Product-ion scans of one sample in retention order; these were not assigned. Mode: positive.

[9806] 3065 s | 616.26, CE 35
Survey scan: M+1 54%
[436.343]=10
[452.448]=20
[454.343]=100
[470.348]=18
[480.339]=2
[494.544]=3
[496.138]=3
[580.208]=9
[597.360]=3
[598.280]=18
[599.292]=2

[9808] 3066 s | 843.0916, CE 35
[243.122]=25
[457.518]=58
[563.133]=79
[581.764]=43
[587.015]=25
[663.192]=75
[678.293]=23
[681.437]=23
[706.071]=26
[713.344]=76
[798.350]=100
[804.298]=40
[806.521]=81
[824.827]=29
[825.466]=83

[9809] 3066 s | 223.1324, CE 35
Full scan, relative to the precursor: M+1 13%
[95.097]=6
[95.937]=7
[126.871]=4
[134.822]=5
[137.053]=9
[137.930]=4
[149.880]=4
[162.207]=39
[164.009]=10
[164.891]=14
[165.984]=95
[177.962]=15
[180.143]=11
[182.855]=38
[188.164]=28
[196.224]=4
[206.112]=100
[207.052]=10

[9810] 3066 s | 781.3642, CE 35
[303.269]=23
[419.292]=32
[421.162]=27
[525.872]=41
[526.754]=59
[551.501]=51
[596.268]=22
[600.973]=7
[619.342]=46
[655.335]=55
[671.500]=82
[685.031]=48
[703.323]=19
[719.560]=18
[738.603]=19
[763.218]=100

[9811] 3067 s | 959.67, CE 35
[442.444]=62
[454.300]=15
[465.323]=48
[583.576]=22
[797.477]=46
[941.222]=100

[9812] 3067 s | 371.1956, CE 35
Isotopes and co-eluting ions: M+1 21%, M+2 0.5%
[143.045]=3
[182.861]=3
[187.058]=3
[195.063]=3
[210.938]=4
[231.036]=3
[242.148]=2
[257.295]=2
[287.287]=3
[325.274]=2
[327.395]=5
[328.356]=3
[335.179]=3
[337.222]=5
[353.380]=3
[355.182]=60
[356.217]=100

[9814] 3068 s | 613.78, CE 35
[308.308]=18
[319.918]=17
[349.296]=16
[353.253]=27
[383.178]=18
[411.167]=16
[417.205]=35
[433.280]=68
[438.257]=35
[452.473]=77
[461.068]=16
[468.410]=24
[495.016]=43
[499.425]=30
[553.288]=83
[579.973]=17
[595.426]=80
[596.448]=100

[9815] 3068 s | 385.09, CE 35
[109.037]=2
[162.134]=5
[216.137]=4
[252.231]=5
[259.156]=9
[273.972]=7
[276.922]=16
[284.137]=2
[294.887]=73
[306.948]=2
[324.924]=59
[327.345]=4
[338.006]=3
[339.221]=3
[349.092]=21
[362.322]=5
[367.095]=100
[371.147]=3

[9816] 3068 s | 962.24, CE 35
[442.178]=51
[445.429]=37
[486.351]=26
[500.031]=34
[504.382]=36
[616.062]=26
[686.285]=29
[732.197]=43
[747.245]=52
[773.708]=100
[782.396]=31
[787.630]=27
[799.297]=43
[863.938]=74
[865.718]=71
[901.889]=59
[936.368]=47
[943.852]=79

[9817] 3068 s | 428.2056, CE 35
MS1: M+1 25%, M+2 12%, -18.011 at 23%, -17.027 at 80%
[144.067]=7
[161.932]=3
[171.952]=11
[190.018]=100
[268.075]=5
[319.189]=6
[326.191]=3
[336.011]=2
[339.039]=3
[372.359]=9
[377.176]=4
[384.333]=3
[394.314]=11
[395.222]=10
[409.137]=4
[411.370]=13
[412.227]=23
[413.140]=7

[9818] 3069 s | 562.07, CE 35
[201.032]=16
[362.328]=8
[381.132]=7
[399.282]=7
[400.409]=7
[436.103]=7
[463.374]=17
[477.482]=9
[500.544]=10
[518.975]=8
[525.086]=7
[534.403]=7
[538.854]=8
[541.097]=8
[543.384]=100
[544.351]=37
[545.311]=10
[552.133]=9

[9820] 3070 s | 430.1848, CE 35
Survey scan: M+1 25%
[144.099]=13
[189.996]=100
[250.166]=4
[268.784]=4
[276.235]=6
[283.336]=2
[321.039]=4
[325.875]=3
[372.207]=5
[395.264]=12
[412.701]=15

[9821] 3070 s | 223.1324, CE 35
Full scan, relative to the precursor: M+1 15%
[123.995]=3
[134.937]=3
[136.065]=7
[137.155]=3
[148.049]=7
[162.156]=17
[164.044]=8
[165.069]=19
[166.072]=73
[177.073]=4
[177.984]=13
[181.096]=5
[182.236]=14
[183.005]=33
[188.107]=54
[195.998]=24
[206.076]=100
[207.026]=26

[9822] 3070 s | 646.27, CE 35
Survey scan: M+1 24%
[352.378]=4
[382.278]=5
[426.907]=4
[452.374]=33
[466.386]=23
[470.242]=37
[484.359]=100
[503.173]=3
[628.456]=3

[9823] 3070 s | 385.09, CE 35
[221.111]=3
[255.194]=4
[258.936]=10
[264.818]=9
[267.281]=3
[276.980]=39
[281.200]=3
[294.960]=63
[297.156]=5
[304.327]=2
[307.045]=3
[325.078]=39
[337.063]=4
[340.212]=5
[348.939]=41
[366.389]=87
[367.251]=100
[368.202]=3

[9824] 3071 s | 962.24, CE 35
[471.489]=54
[505.138]=29
[550.413]=17
[553.844]=15
[580.529]=25
[636.481]=24
[700.727]=68
[738.318]=8
[781.281]=68
[781.916]=39
[834.806]=32
[841.468]=12
[859.073]=49
[908.181]=10
[933.887]=100
[934.626]=17
[943.207]=50

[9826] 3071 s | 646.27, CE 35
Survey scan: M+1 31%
[309.334]=3
[417.889]=3
[452.396]=2
[466.410]=5
[467.321]=7
[470.317]=100
[471.452]=7
[484.412]=60
[510.196]=3
[514.594]=13
[556.602]=3
[586.241]=11
[608.406]=4
[610.182]=14
[613.229]=4
[629.758]=10

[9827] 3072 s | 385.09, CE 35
[235.187]=5
[258.921]=12
[264.926]=6
[276.901]=40
[281.075]=4
[294.993]=87
[306.967]=8
[309.682]=3
[321.214]=4
[325.038]=65
[331.062]=6
[336.861]=4
[338.327]=4
[339.267]=6
[341.161]=6
[349.210]=36
[367.198]=100
[375.791]=5

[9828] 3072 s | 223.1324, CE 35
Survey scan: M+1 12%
[121.919]=5
[135.116]=4
[136.037]=8
[147.967]=4
[160.108]=4
[162.113]=13
[164.083]=7
[165.056]=21
[166.023]=75
[177.987]=23
[182.210]=6
[182.974]=28
[188.094]=44
[195.231]=4
[196.152]=19
[200.802]=4
[206.057]=100
[207.016]=8

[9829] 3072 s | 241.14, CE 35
[80.869]=2
[119.147]=3
[137.095]=4
[139.032]=6
[141.004]=3
[147.130]=4
[151.098]=2
[154.140]=4
[165.123]=9
[166.967]=3
[168.975]=3
[179.190]=4
[192.008]=3
[195.174]=9
[197.092]=50
[205.081]=20
[209.151]=12
[223.087]=100

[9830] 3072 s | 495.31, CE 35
[249.258]=9
[263.162]=4
[297.280]=17
[315.350]=11
[329.950]=4
[333.203]=100
[341.209]=3
[367.224]=5
[374.949]=8
[405.025]=27
[435.353]=6
[437.961]=4
[440.291]=4
[441.385]=13
[460.466]=7
[464.725]=5
[477.056]=52
[478.061]=27

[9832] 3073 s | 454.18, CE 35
[201.999]=4
[300.127]=3
[374.178]=6
[376.158]=4
[392.339]=11
[408.329]=4
[410.172]=2
[418.355]=12
[436.266]=100
[437.330]=3

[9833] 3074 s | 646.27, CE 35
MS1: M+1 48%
[452.344]=40
[466.353]=13
[470.372]=37
[484.370]=100
[627.631]=4
[628.344]=6

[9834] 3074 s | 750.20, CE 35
[286.215]=23
[352.421]=19
[471.273]=28
[505.317]=17
[588.518]=33
[603.812]=43
[624.460]=57
[650.459]=17
[659.530]=53
[664.506]=100
[690.466]=18
[703.561]=44
[704.749]=17
[709.380]=49
[712.246]=28
[729.549]=53
[731.000]=25
[731.924]=41

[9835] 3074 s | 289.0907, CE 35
[126.922]=29
[144.908]=6
[199.968]=5
[208.065]=3
[211.223]=20
[213.230]=5
[223.109]=4
[229.286]=3
[235.177]=8
[242.791]=30
[245.155]=3
[247.930]=3
[253.090]=10
[271.052]=100
[280.225]=4

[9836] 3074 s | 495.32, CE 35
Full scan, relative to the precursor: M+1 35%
[284.059]=7
[297.316]=6
[315.133]=35
[333.096]=83
[342.800]=5
[377.073]=10
[383.219]=5
[404.910]=11
[434.487]=6
[446.265]=4
[449.151]=13
[459.057]=16
[468.439]=6
[477.206]=100
[478.325]=17
[483.748]=7
[486.091]=12
[486.698]=5

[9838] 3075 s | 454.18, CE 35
[201.975]=3
[300.155]=4
[348.348]=3
[356.274]=3
[374.231]=7
[390.310]=3
[392.137]=10
[400.314]=2
[408.438]=2
[418.247]=12
[436.169]=100
[437.151]=4

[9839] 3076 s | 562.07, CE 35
[233.083]=15
[255.994]=23
[308.844]=23
[327.031]=24
[348.235]=18
[353.193]=17
[399.738]=14
[423.660]=16
[436.363]=16
[446.021]=16
[500.278]=54
[502.445]=25
[510.255]=27
[527.230]=33
[533.656]=32
[542.162]=14
[543.473]=90
[544.341]=100

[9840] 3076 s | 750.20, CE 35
[273.865]=13
[325.172]=31
[446.345]=14
[451.350]=13
[486.535]=28
[535.734]=19
[570.112]=23
[605.367]=27
[617.095]=33
[654.150]=73
[662.155]=15
[685.478]=14
[689.989]=22
[690.762]=42
[722.388]=45
[728.661]=46
[731.928]=100
[732.691]=70

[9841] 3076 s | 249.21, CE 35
[96.890]=5
[100.859]=9
[134.910]=5
[147.036]=2
[149.045]=8
[162.954]=7
[172.837]=100
[174.792]=12
[179.032]=2
[189.045]=27
[193.182]=6
[195.228]=6
[203.017]=15
[204.878]=4
[231.000]=86

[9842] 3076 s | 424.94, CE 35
[225.953]=6
[271.122]=8
[272.284]=33
[279.179]=7
[286.742]=26
[293.312]=16
[321.043]=6
[335.183]=16
[363.869]=25
[378.305]=28
[387.705]=17
[389.011]=7
[406.054]=33
[407.288]=100
[415.738]=8
[416.773]=41

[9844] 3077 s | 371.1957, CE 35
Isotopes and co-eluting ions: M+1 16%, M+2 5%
[298.227]=12
[325.280]=11
[353.390]=13
[354.237]=100

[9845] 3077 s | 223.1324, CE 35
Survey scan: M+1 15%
[95.038]=6
[121.001]=4
[135.070]=10
[146.941]=6
[159.080]=5
[161.118]=16
[163.115]=4
[165.100]=94
[177.040]=15
[181.076]=7
[187.059]=39
[195.038]=21
[205.075]=100

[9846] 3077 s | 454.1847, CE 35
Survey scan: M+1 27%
[156.164]=2
[201.797]=3
[288.291]=3
[300.134]=4
[356.310]=3
[374.181]=4
[390.288]=5
[392.257]=10
[394.327]=2
[400.307]=2
[408.132]=3
[410.387]=2
[418.201]=15
[435.346]=5
[436.265]=100
[437.116]=7

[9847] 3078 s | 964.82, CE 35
[565.483]=88
[698.565]=27
[776.439]=68
[779.845]=27
[826.728]=82
[900.104]=62
[901.193]=100
[920.642]=43
[936.862]=80
[946.335]=47
[947.652]=47

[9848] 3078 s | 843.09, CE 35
[356.897]=45
[409.975]=35
[508.324]=32
[589.301]=50
[603.170]=63
[643.112]=46
[681.596]=30
[713.691]=51
[723.188]=64
[734.366]=28
[747.637]=21
[771.582]=83
[797.175]=100
[804.179]=38
[806.424]=27
[824.398]=90
[825.422]=71
[829.193]=62

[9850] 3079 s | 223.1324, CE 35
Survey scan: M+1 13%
[83.019]=3
[94.963]=6
[120.978]=3
[123.023]=2
[135.065]=10
[139.053]=2
[147.027]=7
[159.060]=4
[161.172]=16
[163.105]=9
[165.010]=90
[177.102]=18
[181.114]=6
[187.064]=43
[195.105]=18
[205.112]=100

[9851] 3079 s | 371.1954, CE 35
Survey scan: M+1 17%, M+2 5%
[281.184]=3
[290.250]=3
[298.285]=12
[325.204]=10
[335.304]=2
[353.387]=21
[354.285]=100

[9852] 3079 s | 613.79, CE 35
[251.175]=19
[395.398]=25
[411.092]=19
[430.077]=27
[431.285]=22
[450.418]=26
[472.270]=23
[514.694]=20
[522.955]=30
[554.096]=55
[560.349]=24
[568.250]=32
[569.335]=35
[576.433]=22
[577.435]=61
[578.340]=49
[595.108]=100
[596.385]=64

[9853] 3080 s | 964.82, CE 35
[415.949]=12
[421.142]=11
[563.116]=13
[579.542]=18
[715.488]=16
[743.354]=11
[784.698]=13
[785.456]=29
[802.657]=8
[809.808]=20
[825.984]=13
[832.150]=15
[844.412]=11
[920.517]=10
[928.417]=12
[937.996]=75
[946.543]=100
[948.291]=26

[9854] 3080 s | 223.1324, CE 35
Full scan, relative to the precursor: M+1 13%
[138.945]=5
[148.987]=3
[167.149]=8
[183.903]=5
[189.122]=9
[197.117]=6
[205.185]=2
[207.112]=100
[208.218]=3

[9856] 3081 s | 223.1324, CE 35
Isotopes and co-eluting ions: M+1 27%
[94.975]=5
[120.968]=3
[128.896]=2
[134.992]=8
[147.064]=10
[159.053]=4
[161.131]=13
[163.129]=6
[164.991]=80
[176.981]=18
[181.123]=6
[187.054]=33
[195.054]=19
[205.018]=100

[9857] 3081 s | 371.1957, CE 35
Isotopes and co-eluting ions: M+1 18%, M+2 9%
[281.196]=3
[298.255]=12
[309.243]=2
[325.239]=13
[353.343]=17
[354.310]=100

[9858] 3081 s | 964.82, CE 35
[427.300]=47
[614.224]=33
[713.742]=37
[715.664]=31
[775.880]=21
[778.464]=48
[783.509]=29
[801.892]=74
[805.758]=56
[852.352]=100
[866.492]=46
[920.178]=23
[928.617]=66
[946.413]=74

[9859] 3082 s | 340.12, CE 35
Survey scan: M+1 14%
[116.014]=5
[225.094]=23
[266.050]=3
[276.175]=5
[294.120]=83
[304.160]=3
[312.194]=16
[322.067]=100
[323.168]=3

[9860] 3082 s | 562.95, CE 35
[297.182]=10
[357.439]=9
[383.256]=34
[400.188]=18
[499.603]=9
[533.291]=16
[544.276]=100
[544.977]=28

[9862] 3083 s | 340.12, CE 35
[116.041]=5
[225.068]=23
[266.171]=4
[276.111]=6
[294.162]=91
[304.173]=4
[312.110]=12
[322.144]=100

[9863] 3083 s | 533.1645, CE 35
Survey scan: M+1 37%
[268.322]=38
[341.030]=33
[345.213]=15
[393.251]=14
[414.376]=100
[434.189]=30
[441.422]=20
[442.314]=24
[443.377]=13
[446.073]=21
[471.478]=12
[489.536]=20
[505.078]=18
[515.423]=55
[516.352]=9
[523.706]=32

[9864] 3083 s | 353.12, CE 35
[161.089]=100
[205.031]=3
[250.145]=2
[262.213]=2
[265.300]=2
[275.108]=2
[334.280]=13
[335.207]=33
[335.954]=2

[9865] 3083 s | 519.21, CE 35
[271.283]=17
[282.355]=12
[356.965]=40
[387.293]=12
[394.167]=9
[401.913]=20
[413.334]=10
[421.489]=12
[422.980]=14
[434.826]=13
[437.416]=11
[445.225]=16
[458.323]=19
[473.182]=16
[483.333]=28
[488.351]=9
[501.219]=100
[505.527]=12

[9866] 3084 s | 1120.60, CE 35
[554.030]=86
[705.578]=93
[717.375]=100
[770.986]=33
[777.339]=37

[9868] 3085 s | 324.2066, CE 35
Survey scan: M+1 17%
[212.117]=4
[268.158]=100
[306.155]=2

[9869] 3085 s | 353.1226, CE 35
[160.964]=100
[199.913]=3
[263.026]=3
[271.847]=5
[294.817]=2
[317.042]=6
[334.412]=6
[335.285]=16

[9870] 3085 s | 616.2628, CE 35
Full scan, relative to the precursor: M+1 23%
[436.372]=29
[445.436]=2
[452.396]=18
[454.233]=100
[470.310]=17
[598.313]=9

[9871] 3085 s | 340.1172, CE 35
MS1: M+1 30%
[116.002]=5
[225.161]=15
[266.316]=4
[276.146]=5
[294.230]=99
[312.179]=16
[322.129]=100

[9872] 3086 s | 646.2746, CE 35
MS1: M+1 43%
[292.190]=3
[452.396]=37
[453.404]=55
[466.442]=13
[467.411]=10
[468.870]=4
[470.379]=29
[471.339]=41
[484.380]=62
[485.401]=100
[568.086]=7
[575.477]=3
[584.486]=4
[589.214]=4
[592.859]=6
[628.017]=6
[628.906]=14
[629.559]=3

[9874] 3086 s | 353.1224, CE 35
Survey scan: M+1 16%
[160.973]=100
[334.269]=7
[335.209]=15

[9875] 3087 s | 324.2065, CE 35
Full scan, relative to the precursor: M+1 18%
[212.115]=3
[268.140]=100

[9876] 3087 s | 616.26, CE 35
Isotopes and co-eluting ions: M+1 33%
[436.381]=13
[452.434]=12
[454.246]=100
[455.279]=2
[470.317]=13
[524.055]=3
[598.329]=7
[599.028]=2

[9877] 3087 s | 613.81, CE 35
[278.743]=30
[380.808]=38
[411.399]=87
[434.332]=35
[450.100]=38
[451.305]=44
[452.240]=51
[467.376]=34
[468.420]=39
[537.109]=27
[552.757]=43
[556.819]=60
[562.288]=34
[569.343]=32
[578.234]=32
[595.510]=47
[596.602]=100
[602.856]=38

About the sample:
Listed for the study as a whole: food metagenome, blank sample
MS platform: LTQ-FT (Thermo Fisher Scientific)
Sample: organism: food metagenome; food: Honey
Study: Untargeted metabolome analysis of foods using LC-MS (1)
